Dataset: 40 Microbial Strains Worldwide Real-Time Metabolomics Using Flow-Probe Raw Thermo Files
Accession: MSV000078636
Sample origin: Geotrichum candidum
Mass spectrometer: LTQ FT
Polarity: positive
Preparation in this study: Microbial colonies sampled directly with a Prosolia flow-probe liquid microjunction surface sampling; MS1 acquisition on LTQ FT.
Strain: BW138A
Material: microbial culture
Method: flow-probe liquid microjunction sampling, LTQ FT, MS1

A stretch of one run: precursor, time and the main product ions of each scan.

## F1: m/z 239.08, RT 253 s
181.01 : 140
183.04 : 88
185.09 : 63
194.95 : 146
196.01 : 113
197.06 : 119
198.00 : 47
202.05 : 583
204.02 : 175
209.99 : 169
211.05 : 100
212.87 : 43
220.11 : 167
220.83 : 1000
221.97 : 533
223.09 : 127
238.82 : 56

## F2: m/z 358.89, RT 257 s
288.00 : 42
300.97 : 64
314.01 : 50
315.09 : 85
340.00 : 316
341.03 : 1000
342.06 : 157
358.86 : 94

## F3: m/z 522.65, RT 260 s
184.02 : 191
461.24 : 102
462.35 : 569
463.42 : 143
503.31 : 371
504.37 : 1000
505.44 : 240

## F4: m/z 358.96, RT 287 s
301.04 : 110
314.86 : 86
331.10 : 54
340.00 : 382
340.90 : 1000
342.05 : 173
358.91 : 57

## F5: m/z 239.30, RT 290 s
181.00 : 133
183.09 : 53
187.01 : 55
194.95 : 110
195.99 : 64
197.00 : 50
201.98 : 317
203.00 : 45
204.02 : 258
210.09 : 50
211.01 : 204
211.99 : 105
220.12 : 57
220.97 : 1000
222.01 : 394
223.09 : 120
224.13 : 66

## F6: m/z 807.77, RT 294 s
623.51 : 101
624.53 : 59
625.50 : 43
747.35 : 1000
748.36 : 406
749.38 : 164
788.57 : 50
789.47 : 71

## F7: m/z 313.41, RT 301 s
95.02 : 91
108.95 : 114
239.18 : 114
257.12 : 314
270.18 : 70
272.92 : 84
285.16 : 81
294.94 : 1000
296.09 : 548
297.03 : 124

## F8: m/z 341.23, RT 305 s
297.07 : 53
322.15 : 54
322.95 : 281
324.00 : 122
324.89 : 1000
326.00 : 273

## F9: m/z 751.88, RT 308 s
463.41 : 61
496.38 : 1000
497.44 : 266
506.40 : 52
524.40 : 116
570.44 : 477
571.49 : 200
588.47 : 336
589.46 : 129
714.92 : 79
732.57 : 795
733.65 : 437
734.69 : 79

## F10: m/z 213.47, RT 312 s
84.91 : 214
128.95 : 1000
130.01 : 84
156.94 : 155
170.96 : 101
185.05 : 155
186.04 : 46
194.88 : 625
196.04 : 300
197.01 : 87

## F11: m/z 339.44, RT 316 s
121.00 : 49
265.27 : 123
296.27 : 98
303.23 : 172
320.83 : 1000
321.43 : 356
322.19 : 331
323.19 : 95

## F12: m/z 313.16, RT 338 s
94.91 : 75
109.00 : 50
238.06 : 172
240.05 : 58
257.21 : 116
269.09 : 63
270.19 : 59
272.91 : 69
284.15 : 97
285.08 : 124
294.04 : 278
294.83 : 1000
296.03 : 360
297.00 : 64
303.59 : 48
312.86 : 118

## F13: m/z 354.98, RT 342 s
267.04 : 811
268.03 : 198
269.01 : 117
284.85 : 913
285.92 : 227
326.18 : 54
327.10 : 41
335.97 : 192
336.90 : 1000
337.98 : 166
339.04 : 64
354.71 : 70

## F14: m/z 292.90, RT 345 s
92.95 : 74
95.94 : 79
107.00 : 44
121.00 : 52
135.00 : 86
249.09 : 86
250.10 : 43
250.99 : 189
265.03 : 72
266.10 : 55
269.10 : 43
273.97 : 355
274.92 : 1000
275.97 : 223
292.87 : 142

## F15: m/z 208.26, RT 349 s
136.93 : 86
165.03 : 45
166.98 : 67
176.92 : 505
179.06 : 63
181.08 : 87
189.06 : 110
189.97 : 79
190.89 : 1000
191.99 : 113
192.88 : 304
194.05 : 63
204.03 : 100

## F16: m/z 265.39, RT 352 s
78.92 : 61
80.90 : 107
81.90 : 449
82.92 : 57
92.95 : 197
94.99 : 135
95.94 : 202
96.96 : 44
106.93 : 111
109.00 : 83
109.96 : 58
120.98 : 192
135.02 : 219
149.05 : 65
237.03 : 60
246.99 : 398
247.97 : 158
248.88 : 1000
249.97 : 251
250.96 : 242
251.98 : 41

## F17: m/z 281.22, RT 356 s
85.90 : 44
103.97 : 76
221.02 : 95
254.20 : 65
262.86 : 150
264.16 : 267
264.98 : 1000
265.97 : 286

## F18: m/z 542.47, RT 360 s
483.19 : 1000
484.27 : 253
500.32 : 63
523.11 : 345
524.01 : 501
524.92 : 522
525.64 : 63

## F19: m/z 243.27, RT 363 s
182.99 : 41
206.91 : 1000
208.02 : 100
214.98 : 60
224.14 : 48
224.89 : 328
225.99 : 141

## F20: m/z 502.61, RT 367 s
443.27 : 1000
444.25 : 220
459.14 : 108
483.26 : 197
484.07 : 365
485.00 : 556
486.31 : 88

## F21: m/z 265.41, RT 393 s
78.87 : 44
80.89 : 57
81.79 : 341
82.92 : 55
92.95 : 80
94.95 : 85
95.94 : 131
107.03 : 79
109.03 : 84
120.97 : 123
134.99 : 121
149.01 : 59
237.00 : 89
246.95 : 425
248.00 : 261
248.89 : 1000
249.89 : 313
250.86 : 278
252.00 : 45

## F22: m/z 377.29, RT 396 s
157.05 : 326
159.05 : 367
171.05 : 482
172.06 : 57
185.10 : 47
197.14 : 142
251.16 : 186
253.17 : 346
293.22 : 125
298.87 : 63
358.08 : 171
358.88 : 1000
359.99 : 357
360.91 : 85

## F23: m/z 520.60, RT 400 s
184.03 : 267
501.08 : 91
502.22 : 1000
502.81 : 251
503.43 : 350

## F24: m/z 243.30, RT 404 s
182.99 : 112
184.99 : 108
186.92 : 84
199.03 : 72
199.97 : 70
206.94 : 1000
207.99 : 104
215.02 : 67
224.99 : 592
225.96 : 554
227.12 : 151

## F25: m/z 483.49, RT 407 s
146.92 : 358
337.25 : 269
338.32 : 107
355.22 : 152
356.24 : 310
356.93 : 112
359.29 : 257
365.00 : 208
366.97 : 52
367.92 : 47
422.97 : 184
424.94 : 177
426.06 : 85
438.79 : 132
439.34 : 230
444.91 : 148
446.97 : 436
447.97 : 88
464.23 : 165
465.23 : 1000
466.24 : 310
467.09 : 87

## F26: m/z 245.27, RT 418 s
185.04 : 76
186.82 : 1000
203.05 : 83
226.07 : 315
227.05 : 318
228.09 : 93

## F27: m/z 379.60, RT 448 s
198.85 : 1000
254.82 : 46
258.86 : 92
260.91 : 132
263.00 : 95
264.00 : 44
274.93 : 142
281.00 : 87
286.99 : 306
288.90 : 52
317.00 : 244
318.84 : 178
320.88 : 560
321.96 : 113
322.89 : 221
335.08 : 112
340.91 : 148
342.95 : 148
360.83 : 851
361.43 : 80
362.11 : 368
362.97 : 228

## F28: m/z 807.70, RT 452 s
623.43 : 111
624.54 : 59
747.40 : 1000
748.39 : 328
749.51 : 70

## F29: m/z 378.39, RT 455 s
156.97 : 158
159.09 : 152
171.00 : 231
186.85 : 198
197.08 : 51
198.97 : 1000
231.04 : 93
249.05 : 51
251.15 : 88
253.21 : 201
258.94 : 150
259.97 : 90
260.84 : 143
262.96 : 101
274.97 : 178
281.03 : 77
287.03 : 381
293.18 : 67
296.87 : 82
298.92 : 77
314.98 : 71
316.93 : 488
318.08 : 52
318.92 : 261
319.96 : 187
320.95 : 363
333.14 : 114
334.10 : 144
335.01 : 159
340.89 : 91
341.98 : 133
342.87 : 253
351.09 : 63
359.11 : 416
360.02 : 616
361.03 : 849

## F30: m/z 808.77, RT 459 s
624.41 : 93
625.51 : 64
747.33 : 100
748.38 : 1000
749.41 : 448
750.59 : 118
772.57 : 58
790.75 : 52

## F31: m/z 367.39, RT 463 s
184.87 : 45
202.96 : 428
203.94 : 382
205.03 : 100
305.00 : 224
306.01 : 1000
307.01 : 249
336.02 : 65
348.03 : 896
349.03 : 256
350.13 : 68

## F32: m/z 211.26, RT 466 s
62.68 : 1000
82.69 : 203
145.86 : 157
146.83 : 182
165.01 : 51
165.93 : 330
166.92 : 70
168.00 : 44
170.74 : 119
183.09 : 108
192.88 : 601
193.93 : 69
194.94 : 163

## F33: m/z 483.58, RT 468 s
146.91 : 126
249.98 : 119
257.08 : 1000
306.99 : 43
337.32 : 99
354.13 : 68
355.14 : 188
356.26 : 52
357.00 : 141
359.22 : 128
362.85 : 127
364.84 : 755
365.97 : 217
366.86 : 460
367.93 : 303
374.12 : 78
379.08 : 45
414.96 : 79
422.79 : 542
424.49 : 566
425.11 : 449
426.09 : 295
437.14 : 66
438.03 : 157
439.13 : 287
440.22 : 133
441.23 : 59
444.88 : 176
445.95 : 124
446.94 : 514
448.06 : 174
453.17 : 114
464.27 : 299
465.16 : 925
466.15 : 788
467.22 : 567

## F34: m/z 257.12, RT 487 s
80.78 : 48
196.74 : 335
198.70 : 1000
238.88 : 106

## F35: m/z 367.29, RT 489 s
184.92 : 44
202.95 : 363
203.95 : 347
204.95 : 88
305.06 : 229
306.04 : 956
307.03 : 214
336.04 : 51
348.02 : 1000
349.04 : 233
350.03 : 44

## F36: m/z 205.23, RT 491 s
85.76 : 112
129.06 : 87
130.04 : 205
133.02 : 63
146.82 : 1000
159.99 : 84
161.87 : 379
177.02 : 41
185.94 : 110
186.91 : 276
187.93 : 308

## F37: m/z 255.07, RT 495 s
80.69 : 54
194.04 : 298
195.01 : 249
196.00 : 74
196.71 : 1000
237.01 : 248
238.00 : 47

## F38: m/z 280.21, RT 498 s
103.90 : 968
220.91 : 1000
221.89 : 46
222.88 : 52
238.79 : 543
244.73 : 395
262.01 : 41
262.90 : 61
265.05 : 90

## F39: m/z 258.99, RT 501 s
103.97 : 191
154.90 : 196
167.97 : 95
198.79 : 927
199.90 : 82
200.79 : 1000
214.01 : 56
240.10 : 47
241.00 : 123
242.08 : 99

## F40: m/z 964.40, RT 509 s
780.42 : 109
786.46 : 123
788.47 : 179
844.64 : 117
845.65 : 111
846.42 : 312
846.98 : 140
847.61 : 152
848.55 : 230
896.63 : 80
904.43 : 279
905.17 : 237
906.55 : 322
913.82 : 70
915.39 : 184
916.09 : 139
922.39 : 97
924.74 : 110
926.48 : 385
927.51 : 337
928.35 : 239
929.03 : 216
930.60 : 170
931.38 : 85
932.22 : 172
934.13 : 156
934.96 : 80
938.90 : 75
940.24 : 82
941.17 : 207
942.10 : 270
943.47 : 116
944.52 : 493
945.49 : 1000
946.36 : 410
947.37 : 515
